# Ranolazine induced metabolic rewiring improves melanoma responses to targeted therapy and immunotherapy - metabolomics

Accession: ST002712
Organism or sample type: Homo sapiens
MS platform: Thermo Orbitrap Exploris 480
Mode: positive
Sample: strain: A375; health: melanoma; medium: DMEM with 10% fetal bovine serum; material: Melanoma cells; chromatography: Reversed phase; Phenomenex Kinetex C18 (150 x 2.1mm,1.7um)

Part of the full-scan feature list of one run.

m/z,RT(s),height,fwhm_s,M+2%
199.029,92,4.4e4,43,-
456.168,93,4.1e4,21,-
130.008,93,2.4e5,49,-
171.993,93,1.2e5,49,-
129.066,93,9.5e4,66,-
110.522,93,8.3e4,2,-
88.023,93,4.5e4,1,-
145.097,94,1.1e5,74,-
219.134,94,4.2e4,29,-
99.014,94,1.7e5,6,-
148.019,94,8.7e4,40,-
82.022,94,9.2e4,13,-
130.967,94,9.9e4,46,-
370.355,95,4.2e4,56,-
99.512,95,5.2e5,17,-
101.096,95,1.3e5,54,-
96.553,95,6.6e4,23,-
88.023,95,4.5e4,2,-
83.039,95,4.1e4,11,-
255.232,96,2.5e5,75,-
110.522,96,9.0e4,2,-
111.039,96,7.2e4,2,-
172.018,96,5.3e4,33,-
185.117,96,4.7e4,8,-
90.008,96,1.6e5,11,-
173.128,96,1.0e5,72,-
141.959,96,6.2e5,57,-
606.920,96,1.2e5,47,-
132.121,96,6.9e4,38,-
111.521,96,4.1e4,3,-
139.982,97,8.0e4,34,-
99.044,97,9.0e4,58,-
281.051,97,8.3e4,50,-
88.023,97,5.0e4,4,-
236.939,97,4.7e4,28,-
99.014,97,1.7e5,11,-
194.115,98,3.8e5,3,-
135.081,98,9.0e4,57,-
445.120,99,8.3e4,58,-
120.089,99,8.2e4,59,-
143.070,99,5.6e4,70,-
171.102,99,5.5e4,15,-
131.118,99,9.9e5,68,-
405.238,99,2.5e5,80,-
127.039,99,1.8e5,73,-
110.522,99,8.7e4,5,-
115.039,99,8.0e4,66,-
145.050,100,3.8e5,59,-
104.071,100,7.2e4,73,-
100.014,100,4.3e4,22,-
103.039,100,6.8e4,50,-
156.966,100,6.4e4,40,-
508.003,100,9.6e4,32,-
114.972,101,5.5e4,46,-
299.258,101,1.1e5,77,-
308.091,101,6.1e4,4,-
158.961,102,8.9e5,48,-
90.008,102,1.4e5,5,-
438.900,102,8.3e4,2,-
217.191,102,4.4e4,19,-
88.023,102,4.1e4,4,-
271.227,102,1.5e5,85,-
110.522,102,9.1e4,2,-
114.055,102,1.6e5,76,-
257.410,102,1.1e5,1,-
176.972,102,1.1e5,45,-
102.128,102,1.1e5,6,-
187.096,102,4.8e4,61,-
342.877,102,4.6e4,1,-
186.956,103,3.5e5,37,-
194.118,103,2.0e5,2,-
113.060,103,1.0e5,68,-
129.018,103,4.7e4,64,-
210.113,103,8.6e4,2,-
158.036,104,4.5e4,1,-
242.100,104,4.1e5,2,-
247.166,104,1.6e5,1,-
227.410,104,7.2e4,4,-
151.096,104,6.5e4,6,-
323.200,104,2.6e5,1,-
173.078,104,2.5e5,2,-
122.097,104,1.2e5,3,-
178.123,104,8.3e4,2,-
189.123,104,5.8e4,3,-
202.107,104,4.2e4,4,-
168.102,104,4.1e4,61,-
606.783,105,4.7e5,1,-
606.532,105,4.4e5,1,-
184.058,105,1.3e5,4,-
131.904,105,4.4e4,2,-
233.150,105,1.7e5,2,-
162.076,105,6.5e4,15,-
118.050,105,5.5e4,58,-
215.655,105,4.8e4,1,-
203.139,105,1.9e5,3,-
166.086,105,1.7e5,2,-
217.105,106,7.5e5,1,-
195.123,106,5.1e5,1,-
231.084,106,1.4e5,1,-
232.154,106,1.1e5,1,-
240.181,106,9.4e4,1,-
417.549,106,7.3e4,1,-
192.138,106,5.1e4,1,-
171.101,106,4.7e4,3,-
298.097,106,5.1e5,1,-
229.155,106,5.0e5,1,-
253.118,106,1.5e5,1,-
128.071,106,8.0e4,76,-
146.118,106,4.1e5,1,-
223.108,106,2.4e5,1,-
439.101,106,2.0e5,2,-
86.097,106,4.1e4,8,-
261.131,106,1.1e6,1,-
176.074,106,5.7e5,2,-
256.175,106,3.4e5,1,-
295.165,106,2.3e5,2,-
348.070,106,2.3e5,2,-
284.207,106,2.1e5,1,-
786.164,106,1.1e5,1,-
146.060,106,1.0e5,1,-
224.128,106,5.0e4,15,-
420.545,106,4.3e4,1,-
231.170,107,8.5e5,2,-
417.927,107,3.2e5,1,-
460.613,107,2.6e5,1,-
237.123,107,2.4e5,2,-
159.092,107,1.7e5,1,-
388.916,107,1.7e5,1,-
275.110,107,1.6e5,1,-
206.094,107,9.8e4,1,-
227.079,107,7.8e4,1,-
795.662,107,6.9e4,1,-
300.202,107,5.5e5,2,12
283.175,107,3.8e5,2,-
305.157,107,3.6e5,2,-
217.155,107,2.4e5,1,-
269.095,107,2.0e5,1,-
379.223,107,1.3e5,1,-
316.223,107,1.2e5,1,-
319.136,107,9.9e4,2,-
203.091,107,7.4e4,1,-
328.233,107,6.5e4,1,-
244.658,107,5.0e4,1,-
457.112,107,2.7e5,1,-
438.237,107,1.6e5,1,-
229.137,107,1.4e5,2,-
99.014,107,1.4e5,5,-
314.181,107,7.5e4,2,-
263.139,107,5.5e4,1,-
262.119,107,4.2e4,1,-
344.228,107,7.3e5,1,-
180.102,107,3.6e5,1,-
265.155,107,3.4e5,1,-
349.183,107,2.6e5,1,-
327.201,107,2.5e5,1,-
263.143,107,1.8e5,2,-
99.081,107,1.8e5,3,-
693.688,107,1.0e5,1,-
329.150,107,9.5e4,1,-
473.276,107,7.5e4,1,-
370.126,107,6.2e4,1,-
121.966,107,4.1e4,2,-
157.084,108,5.5e5,2,-
135.102,108,4.2e5,2,-
472.609,108,1.9e5,1,-
227.089,108,1.4e5,2,-
358.207,108,1.3e5,1,-
246.170,108,1.1e5,1,-
433.248,108,9.0e4,1,-
201.110,108,8.6e4,3,-
363.163,108,8.4e4,1,-
388.254,108,6.9e5,1,-
377.146,108,2.7e5,1,-
272.186,108,2.5e5,1,-
393.211,108,1.8e5,2,-
110.522,108,1.7e5,3,-
371.228,108,1.6e5,1,-
299.146,108,7.4e4,2,-
183.101,108,6.4e4,65,-
209.138,108,4.2e4,2,-
211.094,108,4.1e4,4,-
432.280,108,4.6e5,1,-
130.159,108,3.4e5,2,-
534.647,108,1.3e5,2,-
402.233,108,1.2e5,1,-
225.109,108,1.1e5,4,-
143.107,108,9.5e4,17,-
401.237,108,6.5e4,1,-
219.113,108,6.4e4,1,-
227.175,108,6.0e4,2,-
304.212,108,4.4e4,1,-
279.170,109,1.1e6,2,-
476.307,109,2.8e5,1,-
289.162,109,2.6e5,1,-
451.831,109,1.5e5,2,-
437.236,109,1.4e5,1,-
156.102,109,1.2e5,77,-
267.180,109,1.1e5,2,-
210.134,109,6.3e4,3,-
196.094,109,5.7e4,1,-
